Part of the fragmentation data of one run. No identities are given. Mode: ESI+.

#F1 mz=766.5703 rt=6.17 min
STRONG [>50%]: m/z 758.567 766.565
MEDIUM [15-50%]: m/z 184.073 625.508
WEAK [<15%]: m/z 623.501 624.506

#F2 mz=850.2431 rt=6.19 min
STRONG [>50%]: m/z 850.247
MEDIUM [15-50%]: m/z 355.068 371.102 815.222
WEAK [<15%]: m/z 223.063 248.990 266.999 267.007 281.049 297.088 341.022 429.090 445.105 445.129 503.107 503.126 577.138

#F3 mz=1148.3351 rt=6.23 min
STRONG [>50%]: m/z 758.568 780.548
MEDIUM [15-50%]: m/z 1148.330
WEAK [<15%]: m/z 184.075 597.481 721.472 759.577 772.571 781.548

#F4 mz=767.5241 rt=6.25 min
STRONG [>50%]: m/z 758.565 759.567
MEDIUM [15-50%]: m/z 184.073 582.542 626.516
WEAK [<15%]: m/z 185.076 580.536 581.538 624.508 625.520

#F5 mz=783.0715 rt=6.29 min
STRONG [>50%]: m/z 184.074
WEAK [<15%]: m/z 125.000 185.078 758.569 759.569 780.549 781.556 783.063

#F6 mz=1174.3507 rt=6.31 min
STRONG [>50%]: m/z 784.581 806.564
MEDIUM [15-50%]: m/z 746.557 758.568 780.545 1174.346
WEAK [<15%]: m/z 184.072 623.512 721.465 747.495 759.576 781.533 785.579 785.600 807.551 808.579 820.604

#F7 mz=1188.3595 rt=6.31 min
STRONG [>50%]: m/z 784.581
MEDIUM [15-50%]: m/z 785.585 806.564 807.570 808.577 1188.357
WEAK [<15%]: m/z 184.073 623.496 747.493 748.488 783.560 786.592 809.580

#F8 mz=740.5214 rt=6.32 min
STRONG [>50%]: m/z 599.500 740.519
WEAK [<15%]: m/z 313.273

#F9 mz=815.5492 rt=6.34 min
STRONG [>50%]: m/z 184.073 219.174 630.545 808.577
MEDIUM [15-50%]: m/z 504.340 526.338 601.496 674.424 716.527 742.465 755.465 756.488 784.574 784.601 798.540 798.570 806.541 807.577

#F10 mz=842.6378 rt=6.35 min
STRONG [>50%]: m/z 784.581
MEDIUM [15-50%]: m/z 842.632
WEAK [<15%]: m/z 184.073

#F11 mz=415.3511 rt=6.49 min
STRONG [>50%]: m/z 151.075 177.093 385.281
MEDIUM [15-50%]: m/z 119.088 162.942 191.107 205.115 376.277
WEAK [<15%]: m/z 123.080 149.097 161.097 163.074 376.291

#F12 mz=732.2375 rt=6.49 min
STRONG [>50%]: m/z 184.074
WEAK [<15%]: m/z 125.000 185.076 714.593

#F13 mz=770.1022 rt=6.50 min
STRONG [>50%]: m/z 184.074
MEDIUM [15-50%]: m/z 185.077
WEAK [<15%]: m/z 125.000 186.079

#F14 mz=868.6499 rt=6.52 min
STRONG [>50%]: m/z 810.597
MEDIUM [15-50%]: m/z 868.648
WEAK [<15%]: m/z 184.074 768.587 785.591

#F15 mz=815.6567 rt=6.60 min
STRONG [>50%]: m/z 184.073 759.569
WEAK [<15%]: m/z 125.001 185.078 186.076 451.330 756.478 757.608 758.563 797.641 813.010

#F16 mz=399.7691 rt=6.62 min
STRONG [>50%]: m/z 321.210
MEDIUM [15-50%]: m/z 399.766
WEAK [<15%]: m/z 125.000 163.018 295.188 295.203

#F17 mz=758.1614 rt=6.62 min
STRONG [>50%]: m/z 184.074
WEAK [<15%]: m/z 125.002 185.077 740.614

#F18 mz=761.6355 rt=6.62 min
STRONG [>50%]: m/z 184.074
MEDIUM [15-50%]: m/z 185.076
WEAK [<15%]: m/z 86.099 125.001 184.857 184.963 496.338 497.344 578.521 759.158

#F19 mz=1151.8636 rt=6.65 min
STRONG [>50%]: m/z 760.582 782.565 1151.859
MEDIUM [15-50%]: m/z 761.586 783.563
WEAK [<15%]: m/z 184.073 504.341 577.503 723.485 723.507 724.498 758.596 762.594 781.579 784.561

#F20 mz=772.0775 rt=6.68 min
STRONG [>50%]: m/z 184.074
WEAK [<15%]: m/z 124.999 185.076 186.078 723.494 760.578 761.587 772.075

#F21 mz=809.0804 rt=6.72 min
STRONG [>50%]: m/z 184.073 786.601
MEDIUM [15-50%]: m/z 625.511 626.526 749.513 750.510
WEAK [<15%]: m/z 146.981 185.077 603.542 649.505 749.543 773.489 787.589 788.607 789.592 791.616 807.560 809.086

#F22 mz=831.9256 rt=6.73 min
STRONG [>50%]: m/z 810.596
MEDIUM [15-50%]: m/z 184.074 648.567 649.515 773.511 811.600 812.610
WEAK [<15%]: m/z 125.001 185.075 744.565 744.583 772.572 773.483 773.551 773.606 786.583 786.609 811.628

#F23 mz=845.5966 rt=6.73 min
STRONG [>50%]: m/z 787.600
MEDIUM [15-50%]: m/z 184.074
WEAK [<15%]: m/z 786.599 834.597

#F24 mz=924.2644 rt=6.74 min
STRONG [>50%]: m/z 924.261
MEDIUM [15-50%]: m/z 355.070 371.098 429.090 445.116
WEAK [<15%]: m/z 221.087 223.061 267.011 281.051 297.089 341.019 445.135 503.088 519.145 810.592 889.234 889.272 921.294

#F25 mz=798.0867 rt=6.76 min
STRONG [>50%]: m/z 184.074 786.597 787.598
MEDIUM [15-50%]: m/z 749.508 798.092
WEAK [<15%]: m/z 146.983 185.076 186.077 502.323 502.341 506.359 603.526 604.538 625.515 626.517 750.507 788.599 789.594

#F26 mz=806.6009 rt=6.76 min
STRONG [>50%]: m/z 786.600
MEDIUM [15-50%]: m/z 184.074
WEAK [<15%]: m/z 506.358

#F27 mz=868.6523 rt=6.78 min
STRONG [>50%]: m/z 810.596
MEDIUM [15-50%]: m/z 868.642
WEAK [<15%]: m/z 184.073

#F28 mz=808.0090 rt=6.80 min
STRONG [>50%]: m/z 786.594 787.597
MEDIUM [15-50%]: m/z 184.073 749.504 788.603
WEAK [<15%]: m/z 146.981 185.078 625.515

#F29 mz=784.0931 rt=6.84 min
STRONG [>50%]: m/z 184.073
WEAK [<15%]: m/z 125.000 185.077

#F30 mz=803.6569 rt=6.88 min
STRONG [>50%]: m/z 803.656
MEDIUM [15-50%]: m/z 184.074 745.586
WEAK [<15%]: m/z 185.077 387.291 388.286 413.263 465.347 662.562 720.595 743.576 744.578 774.578 774.610 785.652 786.599 796.580 797.589

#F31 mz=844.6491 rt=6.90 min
STRONG [>50%]: m/z 786.599
MEDIUM [15-50%]: m/z 844.641
WEAK [<15%]: m/z 184.074

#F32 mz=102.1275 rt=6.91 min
STRONG [>50%]: m/z 102.130
MEDIUM [15-50%]: m/z 60.048 60.085
WEAK [<15%]: m/z 57.074 58.069 59.899 72.084 74.099

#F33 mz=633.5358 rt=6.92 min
STRONG [>50%]: m/z 598.490 616.498 633.529
MEDIUM [15-50%]: m/z 337.275 338.278
WEAK [<15%]: m/z 243.209 261.222 262.222 335.255 336.262

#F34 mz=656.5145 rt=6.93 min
STRONG [>50%]: m/z 311.259 621.488 639.498
MEDIUM [15-50%]: m/z 309.050 335.263 337.265 361.277 591.376 639.425
WEAK [<15%]: m/z 227.186 267.215 281.015 337.084 337.281 385.273 547.460 549.278 579.333

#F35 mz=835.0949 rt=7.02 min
STRONG [>50%]: m/z 651.528 775.522
MEDIUM [15-50%]: m/z 184.073 629.547 652.531 776.525 835.086
WEAK [<15%]: m/z 146.982 355.068 356.072 371.104 372.098 446.120 528.343 747.608 812.625 833.593

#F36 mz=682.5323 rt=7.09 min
STRONG [>50%]: m/z 337.273 682.540
MEDIUM [15-50%]: m/z 647.502 665.513
WEAK [<15%]: m/z 131.088 133.105 175.150 187.118 201.167 213.164 269.227 287.232 293.223 311.238 339.293 361.278 385.275 581.432

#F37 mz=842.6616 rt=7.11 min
STRONG [>50%]: m/z 786.598 842.658
MEDIUM [15-50%]: m/z 184.073
WEAK [<15%]: m/z 659.539 782.614 783.528 784.586

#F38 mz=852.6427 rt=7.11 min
STRONG [>50%]: m/z 794.605 852.637
WEAK [<15%]: m/z 184.074 185.080 445.124 574.504 764.598 765.617 784.575 796.594 835.671

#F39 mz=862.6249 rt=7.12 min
STRONG [>50%]: m/z 862.625
WEAK [<15%]: m/z 124.999 184.074 433.365 679.489 679.551 762.601 763.595 803.513 803.564

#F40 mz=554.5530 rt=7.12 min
STRONG [>50%]: m/z 536.531
MEDIUM [15-50%]: m/z 264.269 265.272 266.275
WEAK [<15%]: m/z 252.268 253.272 282.280 283.283 284.286 506.524 518.520 534.529

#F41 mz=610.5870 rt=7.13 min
STRONG [>50%]: m/z 575.492 610.589
MEDIUM [15-50%]: m/z 59.063
WEAK [<15%]: m/z 312.260 313.257 337.278 338.278 339.279 369.350 573.490 593.507

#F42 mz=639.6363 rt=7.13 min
STRONG [>50%]: m/z 639.633
MEDIUM [15-50%]: m/z 88.114 622.321
WEAK [<15%]: m/z 264.263 264.272 510.200 516.527 534.506 534.521 552.521 622.403

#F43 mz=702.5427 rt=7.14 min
STRONG [>50%]: m/z 702.538
MEDIUM [15-50%]: m/z 339.289
WEAK [<15%]: m/z 184.081 266.278 279.268 311.259 312.289 313.273 339.318 364.262 390.274 392.294 436.288 462.281 462.302 543.507 561.524 684.545

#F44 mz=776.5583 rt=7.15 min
STRONG [>50%]: m/z 776.555
MEDIUM [15-50%]: m/z 385.273 392.289
WEAK [<15%]: m/z 184.073 294.319 307.300 508.282 635.533 758.542

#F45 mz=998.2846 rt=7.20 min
STRONG [>50%]: m/z 998.284
MEDIUM [15-50%]: m/z 355.070 371.100 429.087
WEAK [<15%]: m/z 221.084 223.063 266.999 281.051 297.083 341.018 415.034 445.120 503.106 519.137 593.158 725.156 947.223 963.250

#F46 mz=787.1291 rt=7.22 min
STRONG [>50%]: m/z 184.073
MEDIUM [15-50%]: m/z 185.076
WEAK [<15%]: m/z 125.000 768.645

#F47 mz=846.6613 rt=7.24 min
STRONG [>50%]: m/z 788.613
MEDIUM [15-50%]: m/z 184.073

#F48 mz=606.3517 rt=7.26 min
STRONG [>50%]: m/z 279.116 280.119 335.179 336.182
MEDIUM [15-50%]: m/z 215.144 223.053 224.056 271.207 272.211 297.127 298.130 494.194 550.256
WEAK [<15%]: m/z 216.148 241.063 243.176 343.087 344.092

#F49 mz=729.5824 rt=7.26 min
STRONG [>50%]: m/z 337.274 338.278 393.297
MEDIUM [15-50%]: m/z 392.292 588.543
WEAK [<15%]: m/z 294.318 295.319 307.300 308.304 339.293 340.292 390.275 391.279 460.282 461.286 570.533 587.538 711.551

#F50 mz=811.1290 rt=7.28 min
STRONG [>50%]: m/z 184.074
WEAK [<15%]: m/z 627.534 751.519 788.610 793.656 809.075

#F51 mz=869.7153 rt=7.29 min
STRONG [>50%]: m/z 811.664
MEDIUM [15-50%]: m/z 184.074 813.618
WEAK [<15%]: m/z 782.555 784.595 810.541 812.622

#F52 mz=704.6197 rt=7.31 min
STRONG [>50%]: m/z 184.072
MEDIUM [15-50%]: m/z 88.112 563.537 605.308 687.560
WEAK [<15%]: m/z 88.078 98.988 185.067 185.078 370.353 419.260 563.570 686.570

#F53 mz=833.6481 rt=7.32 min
STRONG [>50%]: m/z 833.646
MEDIUM [15-50%]: m/z 774.573
WEAK [<15%]: m/z 184.074 605.549 650.580 746.566 775.657

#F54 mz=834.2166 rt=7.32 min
STRONG [>50%]: m/z 834.216
MEDIUM [15-50%]: m/z 355.070 371.101
WEAK [<15%]: m/z 184.073 207.032 223.063 266.999 281.051 297.082 341.019 429.089 445.119 447.100 650.582 651.588 774.577 775.577 807.638

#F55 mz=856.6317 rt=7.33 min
STRONG [>50%]: m/z 798.633 856.639
MEDIUM [15-50%]: m/z 184.073
WEAK [<15%]: m/z 796.630

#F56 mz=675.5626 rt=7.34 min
STRONG [>50%]: m/z 675.564
MEDIUM [15-50%]: m/z 59.063
WEAK [<15%]: m/z 184.073 259.208

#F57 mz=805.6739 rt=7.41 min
STRONG [>50%]: m/z 805.671
MEDIUM [15-50%]: m/z 184.073
WEAK [<15%]: m/z 185.076 414.268 622.607 664.573 746.485 746.597 747.605 749.523 773.652 774.654 795.631 796.634

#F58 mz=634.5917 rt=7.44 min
STRONG [>50%]: m/z 599.502
MEDIUM [15-50%]: m/z 313.273 337.274 339.288 617.512
WEAK [<15%]: m/z 239.150 243.211 261.221 287.237 311.260 335.258 361.274

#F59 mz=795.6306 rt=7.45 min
STRONG [>50%]: m/z 795.631
MEDIUM [15-50%]: m/z 736.559
WEAK [<15%]: m/z 184.075 612.569 793.089

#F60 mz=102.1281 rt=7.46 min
STRONG [>50%]: m/z 102.130
MEDIUM [15-50%]: m/z 60.048 60.085
WEAK [<15%]: m/z 53.005 57.072 58.068 74.100

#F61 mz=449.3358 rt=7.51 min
STRONG [>50%]: m/z 59.064 419.310 449.339
MEDIUM [15-50%]: m/z 410.308
WEAK [<15%]: m/z 162.945 184.072 222.021 262.245 366.187 410.796 419.813

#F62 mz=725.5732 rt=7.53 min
STRONG [>50%]: m/z 665.457
MEDIUM [15-50%]: m/z 652.426 664.452 708.483
WEAK [<15%]: m/z 59.064 495.276 496.268 552.322 553.338 596.363 608.389 609.393 609.423 663.466 665.038 666.451 666.482

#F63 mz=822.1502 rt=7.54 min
STRONG [>50%]: m/z 638.583 762.573 763.580
MEDIUM [15-50%]: m/z 639.586 822.138
WEAK [<15%]: m/z 184.073 598.585 796.608 808.563 808.597 809.643 820.042

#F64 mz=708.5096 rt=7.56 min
STRONG [>50%]: m/z 663.451 708.508
MEDIUM [15-50%]: m/z 495.266 551.327 607.387
WEAK [<15%]: m/z 439.203 667.227

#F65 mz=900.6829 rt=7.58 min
STRONG [>50%]: m/z 813.681 900.677
MEDIUM [15-50%]: m/z 184.074
WEAK [<15%]: m/z 602.368 841.519 842.649

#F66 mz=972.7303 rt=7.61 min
STRONG [>50%]: m/z 630.614 954.711 972.722
MEDIUM [15-50%]: m/z 264.268 648.630
WEAK [<15%]: m/z 612.592 612.615 792.669 810.677

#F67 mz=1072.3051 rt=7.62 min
STRONG [>50%]: m/z 1072.302
MEDIUM [15-50%]: m/z 355.070 371.101
WEAK [<15%]: m/z 221.085 223.065 266.998 281.051 297.084 341.018 415.035 429.087 445.119 503.104 519.133 577.128 1021.240 1037.264

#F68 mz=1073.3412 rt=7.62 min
STRONG [>50%]: m/z 355.069 356.070 371.102 372.102 429.087 445.118 1038.264
MEDIUM [15-50%]: m/z 281.051 341.017 430.089 446.120 503.105 504.107
WEAK [<15%]: m/z 266.998 282.053 342.018 520.141 578.124

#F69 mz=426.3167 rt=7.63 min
STRONG [>50%]: m/z 426.320
MEDIUM [15-50%]: m/z 162.947
WEAK [<15%]: m/z 86.096 100.111 118.924 184.072 222.023 264.255 264.275 417.305 417.333

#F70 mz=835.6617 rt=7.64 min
STRONG [>50%]: m/z 835.662
MEDIUM [15-50%]: m/z 776.592
WEAK [<15%]: m/z 652.599

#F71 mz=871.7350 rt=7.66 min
STRONG [>50%]: m/z 813.681
MEDIUM [15-50%]: m/z 184.073
WEAK [<15%]: m/z 871.735

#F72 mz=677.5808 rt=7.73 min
STRONG [>50%]: m/z 677.579
MEDIUM [15-50%]: m/z 59.064 579.537
WEAK [<15%]: m/z 369.352 379.280 380.287 381.299 617.151 617.167 617.185 659.557 659.631 660.545

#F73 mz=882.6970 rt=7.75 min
STRONG [>50%]: m/z 824.649
MEDIUM [15-50%]: m/z 882.693
WEAK [<15%]: m/z 184.074 852.646

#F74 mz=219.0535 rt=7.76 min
STRONG [>50%]: m/z 98.977
MEDIUM [15-50%]: m/z 159.033
WEAK [<15%]: m/z 54.990 99.979 130.063 158.991 159.002

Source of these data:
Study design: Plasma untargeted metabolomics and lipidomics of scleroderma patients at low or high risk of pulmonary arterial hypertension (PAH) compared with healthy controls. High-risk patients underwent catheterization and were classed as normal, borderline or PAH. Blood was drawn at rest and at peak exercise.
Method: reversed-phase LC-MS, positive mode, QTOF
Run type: pooled QC
Data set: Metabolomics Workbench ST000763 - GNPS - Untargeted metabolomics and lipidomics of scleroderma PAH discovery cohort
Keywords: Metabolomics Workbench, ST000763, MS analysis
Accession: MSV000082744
